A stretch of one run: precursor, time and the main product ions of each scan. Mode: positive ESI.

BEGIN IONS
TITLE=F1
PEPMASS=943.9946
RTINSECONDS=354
147.121 19
184.104 17
232.169 20
296.140 17
375.218 19
395.273 18
414.186 21
575.359 16
940.532 17
943.991 100
END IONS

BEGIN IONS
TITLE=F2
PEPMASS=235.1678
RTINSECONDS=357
179.106 26
235.166 100
END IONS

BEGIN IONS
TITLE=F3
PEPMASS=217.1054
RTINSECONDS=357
164.056 5
195.806 8
217.104 100
END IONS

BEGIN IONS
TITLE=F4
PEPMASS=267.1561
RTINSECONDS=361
111.120 21
136.994 23
157.116 27
191.068 24
197.192 29
231.215 39
248.211 20
249.216 43
250.153 22
267.154 100
END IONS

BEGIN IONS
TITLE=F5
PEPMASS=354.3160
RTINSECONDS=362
99.065 19
124.090 12
133.106 16
271.255 14
313.289 19
314.289 17
331.302 100
332.168 13
332.312 40
354.318 71
END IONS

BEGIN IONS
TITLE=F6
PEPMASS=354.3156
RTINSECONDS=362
75.028 12
109.102 13
131.095 16
147.082 14
155.117 13
199.162 14
313.291 41
331.303 100
335.289 12
354.314 77
END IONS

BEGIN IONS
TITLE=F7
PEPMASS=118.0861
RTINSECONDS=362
118.055 12
118.087 100
END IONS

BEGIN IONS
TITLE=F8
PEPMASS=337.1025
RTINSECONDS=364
239.053 23
239.281 12
319.288 11
321.272 31
331.217 15
335.157 16
337.108 100
END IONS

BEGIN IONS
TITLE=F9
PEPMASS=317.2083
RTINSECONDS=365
106.086 10
131.893 5
150.068 22
199.144 16
206.127 5
274.145 23
281.209 13
299.225 10
317.207 100
END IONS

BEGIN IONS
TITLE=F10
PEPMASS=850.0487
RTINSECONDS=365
311.120 12
317.937 10
543.949 15
563.965 11
635.961 10
655.979 17
808.003 100
808.985 13
828.335 11
850.045 52
END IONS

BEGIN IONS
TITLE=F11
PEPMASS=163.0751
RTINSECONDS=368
105.029 30
106.066 5
163.077 100
END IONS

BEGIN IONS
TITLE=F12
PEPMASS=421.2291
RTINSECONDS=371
146.986 91
229.073 65
319.148 63
321.146 95
326.047 65
341.270 61
353.165 78
397.187 70
401.167 71
419.199 100
END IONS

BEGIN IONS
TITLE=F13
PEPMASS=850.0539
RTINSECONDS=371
228.910 9
231.138 9
285.159 10
319.936 13
675.980 17
676.964 12
695.994 10
808.004 100
809.005 11
850.049 34
END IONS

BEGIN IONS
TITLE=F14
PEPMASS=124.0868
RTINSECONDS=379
84.961 13
124.084 100
END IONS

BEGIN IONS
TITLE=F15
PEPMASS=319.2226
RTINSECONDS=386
135.079 17
143.094 5
151.103 13
179.088 18
317.182 12
319.220 100
END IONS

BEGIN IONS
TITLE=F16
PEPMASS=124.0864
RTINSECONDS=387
123.964 11
124.087 100
124.119 13
END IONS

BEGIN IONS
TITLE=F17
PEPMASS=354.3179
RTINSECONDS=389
99.063 6
113.076 8
121.067 9
147.085 7
313.293 35
331.302 83
332.305 30
333.298 8
349.317 10
354.319 100
END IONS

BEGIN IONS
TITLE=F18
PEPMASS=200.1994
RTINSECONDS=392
111.119 24
189.041 7
200.198 100
END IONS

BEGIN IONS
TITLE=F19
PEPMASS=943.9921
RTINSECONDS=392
149.098 100
187.146 79
293.127 80
341.192 71
519.069 67
541.247 62
573.347 63
597.320 64
735.018 60
781.501 61
END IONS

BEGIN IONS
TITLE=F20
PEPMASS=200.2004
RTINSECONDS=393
140.154 13
200.202 100
END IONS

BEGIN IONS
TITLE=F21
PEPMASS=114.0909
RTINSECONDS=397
113.059 16
114.091 100
END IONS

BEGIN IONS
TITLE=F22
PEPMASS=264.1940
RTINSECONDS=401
99.079 7
137.043 4
152.070 13
159.829 2
195.135 5
225.149 7
229.110 5
247.199 5
262.205 3
264.192 100
END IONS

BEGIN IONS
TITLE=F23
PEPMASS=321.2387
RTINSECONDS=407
129.056 15
145.088 29
146.087 15
177.162 12
208.103 13
219.145 9
221.189 13
261.143 11
303.223 12
321.236 100
END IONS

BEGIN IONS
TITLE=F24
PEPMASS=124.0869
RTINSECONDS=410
123.958 11
124.087 100
END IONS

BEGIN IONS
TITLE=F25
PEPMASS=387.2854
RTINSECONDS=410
95.087 17
200.103 10
207.030 15
251.128 11
255.112 13
265.240 14
319.225 16
330.200 15
368.402 14
387.290 100
END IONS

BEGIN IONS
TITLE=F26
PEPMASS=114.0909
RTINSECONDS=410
90.926 7
114.090 100
END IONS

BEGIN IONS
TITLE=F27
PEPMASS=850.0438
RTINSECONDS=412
257.089 13
361.172 14
394.305 15
563.986 16
675.978 25
808.002 100
809.018 17
813.543 13
847.519 17
850.044 45
END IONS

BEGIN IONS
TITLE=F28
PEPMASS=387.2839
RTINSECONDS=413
159.000 58
165.126 72
203.179 45
255.222 47
307.178 47
325.149 51
329.191 100
349.312 41
354.287 43
385.209 40
END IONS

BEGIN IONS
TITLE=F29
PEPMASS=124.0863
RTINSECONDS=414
95.084 12
124.089 100
END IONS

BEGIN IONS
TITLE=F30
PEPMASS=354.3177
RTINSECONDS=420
111.063 5
127.093 5
161.095 4
295.283 5
313.295 12
314.288 5
331.301 100
332.305 12
333.297 8
354.316 68
END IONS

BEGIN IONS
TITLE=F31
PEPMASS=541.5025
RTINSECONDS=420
97.069 4
225.086 5
239.226 5
243.134 5
263.167 4
289.225 10
314.311 6
337.092 4
538.335 6
541.496 100
END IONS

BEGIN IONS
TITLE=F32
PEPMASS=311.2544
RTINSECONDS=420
98.000 20
113.058 20
121.100 16
163.147 17
199.167 18
217.081 20
229.220 22
253.137 20
293.290 21
311.253 100
END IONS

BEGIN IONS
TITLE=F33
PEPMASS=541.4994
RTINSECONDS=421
107.019 5
109.104 11
155.012 6
161.139 5
211.206 8
243.180 6
289.221 5
523.486 10
539.337 7
541.498 100
END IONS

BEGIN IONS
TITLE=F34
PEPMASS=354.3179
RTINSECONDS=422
97.045 5
97.102 5
113.079 7
117.073 6
131.087 7
313.289 17
331.299 100
332.303 22
349.312 13
354.319 89
END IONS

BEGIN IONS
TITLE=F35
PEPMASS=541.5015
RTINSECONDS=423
167.062 17
289.109 13
319.116 9
337.248 11
369.272 10
467.288 10
509.266 10
523.357 9
525.388 21
541.499 100
END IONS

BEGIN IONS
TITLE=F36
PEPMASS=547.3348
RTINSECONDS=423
263.046 25
319.109 27
375.169 100
431.237 26
432.245 14
487.296 54
488.295 23
489.305 20
509.273 17
545.341 21
END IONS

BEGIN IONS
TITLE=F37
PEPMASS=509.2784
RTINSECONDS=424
131.088 6
145.015 6
165.124 6
177.158 9
225.178 6
353.274 6
377.057 8
486.402 7
507.335 8
509.284 100
END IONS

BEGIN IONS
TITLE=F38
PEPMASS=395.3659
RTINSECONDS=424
123.080 12
133.105 16
141.059 13
157.099 18
177.125 22
185.130 13
255.212 19
311.275 13
353.282 23
395.371 100
END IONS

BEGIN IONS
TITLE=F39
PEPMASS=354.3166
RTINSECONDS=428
97.065 8
99.062 6
101.045 7
147.082 7
313.292 17
314.296 8
331.300 92
332.300 24
338.343 8
354.317 100
END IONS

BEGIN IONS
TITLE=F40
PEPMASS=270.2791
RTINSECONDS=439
102.091 7
123.114 11
149.020 14
187.107 9
228.237 28
229.237 7
253.210 9
254.259 17
268.160 8
270.282 100
END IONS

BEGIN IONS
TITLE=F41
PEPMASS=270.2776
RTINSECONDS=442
229.213 68
230.217 86
252.253 100
END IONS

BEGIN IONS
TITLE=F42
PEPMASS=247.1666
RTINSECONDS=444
124.086 100
125.097 29
126.063 35
163.026 36
165.126 24
188.062 26
194.135 25
206.144 18
218.071 10
247.169 82
END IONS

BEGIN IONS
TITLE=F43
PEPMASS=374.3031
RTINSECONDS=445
95.090 16
161.131 16
258.255 4
297.896 7
355.306 18
374.298 100
END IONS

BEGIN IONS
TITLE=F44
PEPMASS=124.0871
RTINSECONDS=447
122.965 5
123.965 16
124.087 100
END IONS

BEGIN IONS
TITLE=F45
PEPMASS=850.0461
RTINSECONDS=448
268.005 11
291.199 9
298.926 9
371.228 9
457.201 9
675.987 11
808.004 100
809.020 13
847.545 13
850.053 33
END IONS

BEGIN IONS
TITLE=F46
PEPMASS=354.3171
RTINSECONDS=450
99.063 8
115.057 5
117.072 6
313.289 29
314.296 6
331.302 100
332.304 16
333.307 5
349.317 6
354.316 89
END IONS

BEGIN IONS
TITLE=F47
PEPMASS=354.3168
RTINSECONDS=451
117.073 8
131.088 7
147.087 7
295.282 7
313.293 24
314.297 7
331.299 100
332.305 29
349.312 14
354.317 82
END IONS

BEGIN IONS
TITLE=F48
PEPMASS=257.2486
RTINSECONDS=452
85.100 89
98.107 76
105.965 100
129.086 80
131.084 74
203.064 76
206.195 81
206.254 24
238.224 84
240.123 63
END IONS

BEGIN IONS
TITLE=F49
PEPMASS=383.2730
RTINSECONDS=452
111.050 10
131.087 18
155.126 8
165.095 12
232.212 12
321.173 12
345.278 13
381.207 9
381.270 13
383.276 100
END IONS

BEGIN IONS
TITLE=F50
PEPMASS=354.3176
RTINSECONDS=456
99.064 3
117.071 5
147.082 5
313.291 14
314.291 4
331.301 99
332.305 20
333.304 5
349.314 5
354.318 100
END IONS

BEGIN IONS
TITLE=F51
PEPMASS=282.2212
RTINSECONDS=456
123.114 5
135.115 17
153.123 16
171.106 26
174.785 6
247.214 17
247.259 23
282.224 100
END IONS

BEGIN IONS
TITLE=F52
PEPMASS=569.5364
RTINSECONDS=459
145.104 5
256.208 3
273.183 4
283.252 4
317.256 6
318.255 3
408.241 4
518.418 4
531.335 5
569.533 100
END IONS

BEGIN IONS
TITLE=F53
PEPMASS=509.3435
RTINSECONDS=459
221.118 8
283.262 7
303.231 5
313.270 6
357.211 6
454.369 5
457.366 5
507.333 14
507.366 10
509.348 100
END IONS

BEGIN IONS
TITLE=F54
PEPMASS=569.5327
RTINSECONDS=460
95.084 6
295.277 5
313.287 8
317.254 5
325.260 5
343.227 6
511.371 6
552.515 5
567.400 7
569.531 100
END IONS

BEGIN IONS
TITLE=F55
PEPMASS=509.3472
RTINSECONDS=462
193.123 23
209.116 28
211.101 22
223.093 20
238.214 24
321.233 19
363.253 26
449.339 53
507.365 26
509.351 100
END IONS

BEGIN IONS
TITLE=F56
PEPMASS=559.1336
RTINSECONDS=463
99.081 63
145.064 56
233.118 53
261.146 57
301.166 100
321.239 62
495.332 52
529.250 52
557.388 53
559.130 82
END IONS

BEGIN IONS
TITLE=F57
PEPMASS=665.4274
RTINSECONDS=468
131.066 11
151.075 11
248.124 11
269.225 13
439.355 11
643.586 11
643.621 14
644.583 12
663.417 12
665.424 100
END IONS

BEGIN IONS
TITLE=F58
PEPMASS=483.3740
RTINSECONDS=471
97.065 9
171.104 14
173.117 9
179.106 10
183.134 8
207.100 15
252.140 8
337.097 8
481.359 36
483.376 100
END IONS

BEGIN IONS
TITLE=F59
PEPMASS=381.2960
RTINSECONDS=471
101.065 23
109.095 20
133.972 25
227.045 23
307.164 19
321.171 20
330.058 19
379.167 17
379.299 29
381.301 100
END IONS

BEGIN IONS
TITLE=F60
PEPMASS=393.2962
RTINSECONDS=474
95.090 13
157.105 14
159.120 13
187.154 12
226.123 13
249.145 17
285.256 16
287.267 12
353.294 14
393.294 100
END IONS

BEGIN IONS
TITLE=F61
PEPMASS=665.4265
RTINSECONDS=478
189.164 7
193.122 6
197.081 8
217.008 7
289.134 7
294.210 8
330.268 6
550.407 6
663.452 24
665.422 100
END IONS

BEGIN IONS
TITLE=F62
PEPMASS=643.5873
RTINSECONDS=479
137.011 30
171.014 42
317.166 35
370.208 27
387.203 27
421.342 27
455.340 24
483.367 37
641.495 41
643.585 100
END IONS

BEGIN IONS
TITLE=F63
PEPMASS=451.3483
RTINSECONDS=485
105.065 27
133.105 45
178.162 26
201.158 29
222.056 25
239.175 23
314.225 33
391.332 26
421.341 30
449.326 100
END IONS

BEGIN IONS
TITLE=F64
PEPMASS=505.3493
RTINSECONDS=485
133.100 4
137.129 4
161.090 4
162.051 5
212.157 5
239.244 4
379.291 4
503.327 8
503.367 9
505.345 100
END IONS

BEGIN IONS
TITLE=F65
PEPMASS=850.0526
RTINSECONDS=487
193.087 12
248.915 13
451.945 14
523.958 11
543.959 10
675.980 14
807.998 100
809.012 21
847.574 21
850.041 22
END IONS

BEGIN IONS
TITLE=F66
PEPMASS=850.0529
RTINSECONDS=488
221.951 9
477.354 10
543.971 10
563.971 10
675.973 11
808.000 100
809.000 25
847.547 16
848.520 13
850.045 38
END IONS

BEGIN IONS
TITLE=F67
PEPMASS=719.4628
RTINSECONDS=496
208.101 9
227.129 14
229.138 10
239.136 9
291.187 9
295.184 9
531.383 13
717.477 26
717.523 19
719.471 100
END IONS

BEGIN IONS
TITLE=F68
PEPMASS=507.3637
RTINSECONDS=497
91.053 6
157.124 6
173.136 5
195.135 6
341.217 6
389.313 6
455.367 5
487.382 5
505.353 12
507.368 100
END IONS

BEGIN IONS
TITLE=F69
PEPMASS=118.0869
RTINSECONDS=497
80.939 12
118.088 100
END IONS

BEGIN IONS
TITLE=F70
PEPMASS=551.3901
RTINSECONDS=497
91.056 12
151.150 12
211.133 11
228.120 15
246.922 12
291.217 12
293.172 11
350.218 14
549.365 58
551.392 100
END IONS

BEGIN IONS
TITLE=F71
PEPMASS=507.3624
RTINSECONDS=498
129.097 22
147.116 21
153.090 19
235.091 33
239.236 25
245.068 24
311.233 19
361.199 22
505.314 21
507.360 100
END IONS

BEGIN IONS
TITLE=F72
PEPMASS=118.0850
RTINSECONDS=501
80.943 10
118.088 100
END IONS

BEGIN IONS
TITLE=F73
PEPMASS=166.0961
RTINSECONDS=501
84.956 12
120.986 20
125.090 18
142.965 17
166.100 100
END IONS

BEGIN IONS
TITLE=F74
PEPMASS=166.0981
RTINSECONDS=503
80.968 5
166.098 100
END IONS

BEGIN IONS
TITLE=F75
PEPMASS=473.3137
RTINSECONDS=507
171.016 15
249.068 45
250.070 13
305.125 45
361.191 100
362.196 21
417.256 42
418.262 21
471.324 21
473.315 63
END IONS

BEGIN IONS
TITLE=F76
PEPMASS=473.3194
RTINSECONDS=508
191.101 24
221.148 17
249.066 28
250.076 31
251.134 17
361.192 100
362.199 25
417.245 39
471.336 32
473.322 69
END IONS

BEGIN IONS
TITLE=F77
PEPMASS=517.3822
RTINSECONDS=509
111.083 21
183.141 11
217.049 19
233.122 31
235.013 11
235.130 26
247.931 12
261.144 68
515.364 72
517.386 100
END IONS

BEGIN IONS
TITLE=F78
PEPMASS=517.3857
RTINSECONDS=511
187.148 26
215.135 34
217.069 24
235.130 34
240.131 26
261.147 36
273.186 23
501.400 22
514.401 34
515.368 100
END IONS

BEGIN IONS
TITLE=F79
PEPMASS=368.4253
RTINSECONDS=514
85.101 12
96.087 10
113.074 13
158.996 11
177.120 12
207.026 13
220.181 9
245.071 10
309.269 10
368.423 100
END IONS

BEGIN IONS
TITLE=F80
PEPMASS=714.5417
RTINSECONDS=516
213.134 12
262.251 100
263.259 12
272.259 16
280.268 11
516.476 34
534.495 32
552.511 11
696.538 57
697.537 21
END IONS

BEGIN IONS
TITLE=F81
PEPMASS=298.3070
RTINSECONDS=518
133.100 11
253.079 8
256.087 8
276.718 3
284.698 13
291.917 9
298.311 100
END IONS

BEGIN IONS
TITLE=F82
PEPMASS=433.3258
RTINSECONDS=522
97.100 19
111.120 19
159.128 20
197.017 19
228.999 39
365.229 31
369.266 19
387.264 19
395.370 19
433.322 100
END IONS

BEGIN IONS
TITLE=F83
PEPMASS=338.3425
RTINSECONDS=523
99.083 23
123.031 13
163.154 11
175.108 14
268.298 9
293.082 12
295.173 9
320.331 11
321.310 27
338.347 100
END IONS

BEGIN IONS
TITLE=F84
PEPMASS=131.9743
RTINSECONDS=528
86.095 10
113.966 6
121.967 100
END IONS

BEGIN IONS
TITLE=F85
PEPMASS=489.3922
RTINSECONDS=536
118.083 33
205.082 34
205.124 100
206.127 52
229.075 52
259.083 36
348.014 35
385.093 36
404.095 37
487.369 65
END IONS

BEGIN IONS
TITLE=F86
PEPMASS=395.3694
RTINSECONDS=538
95.049 16
101.065 19
109.101 17
175.143 18
185.131 16
209.092 17
221.128 24
245.066 23
351.812 18
395.371 100
END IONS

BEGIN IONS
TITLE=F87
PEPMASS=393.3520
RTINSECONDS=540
113.059 97
139.157 84
201.163 82
209.121 55
212.064 72
219.133 100
225.101 88
263.087 87
333.204 68
377.314 68
END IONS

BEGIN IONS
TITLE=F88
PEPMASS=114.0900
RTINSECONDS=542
114.035 24
114.095 100
END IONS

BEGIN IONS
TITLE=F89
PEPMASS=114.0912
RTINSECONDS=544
113.066 15
113.964 12
114.092 100
END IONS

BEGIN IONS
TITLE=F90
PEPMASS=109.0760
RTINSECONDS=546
98.946 14
104.039 37
109.076 100
END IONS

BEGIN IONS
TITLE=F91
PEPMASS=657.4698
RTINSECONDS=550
87.059 13
227.129 12
401.228 72
402.240 32
403.239 16
409.313 11
411.359 29
641.515 11
655.488 15
657.466 100
END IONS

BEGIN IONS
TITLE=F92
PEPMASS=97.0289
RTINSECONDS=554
97.077 100
END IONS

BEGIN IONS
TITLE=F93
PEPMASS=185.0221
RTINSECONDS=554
98.970 12
101.948 11
143.996 94
160.992 18
161.964 17
162.007 87
163.961 12
178.995 26
179.982 19
180.015 100
END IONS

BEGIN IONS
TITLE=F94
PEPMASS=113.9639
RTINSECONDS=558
97.070 34
108.960 20
113.965 100
END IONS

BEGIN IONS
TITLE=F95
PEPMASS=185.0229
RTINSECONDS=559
97.992 20
99.973 24
125.989 16
132.973 28
143.998 19
161.970 28
162.006 46
178.942 20
178.999 43
180.016 100
END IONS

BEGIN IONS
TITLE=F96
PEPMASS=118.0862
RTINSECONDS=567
89.727 5
118.086 100
END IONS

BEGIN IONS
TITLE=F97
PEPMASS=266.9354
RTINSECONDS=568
184.880 17
202.896 26
209.050 14
210.928 24
220.904 100
221.168 14
225.912 29
238.918 47
255.096 19
261.935 46
END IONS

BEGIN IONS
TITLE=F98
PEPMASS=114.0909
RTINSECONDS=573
90.948 20
114.091 100
END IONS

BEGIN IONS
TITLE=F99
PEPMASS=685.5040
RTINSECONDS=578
163.121 8
401.233 100
402.231 16
403.224 7
403.248 8
561.998 6
682.483 6
683.467 10
683.522 9
685.502 98
END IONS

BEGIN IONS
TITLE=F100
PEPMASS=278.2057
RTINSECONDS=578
151.113 37
166.085 100
184.997 34
199.025 42
203.087 37
224.983 38
233.938 37
237.012 63
238.098 57
248.891 40
END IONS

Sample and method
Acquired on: maXis
Sample: run type: blank
Data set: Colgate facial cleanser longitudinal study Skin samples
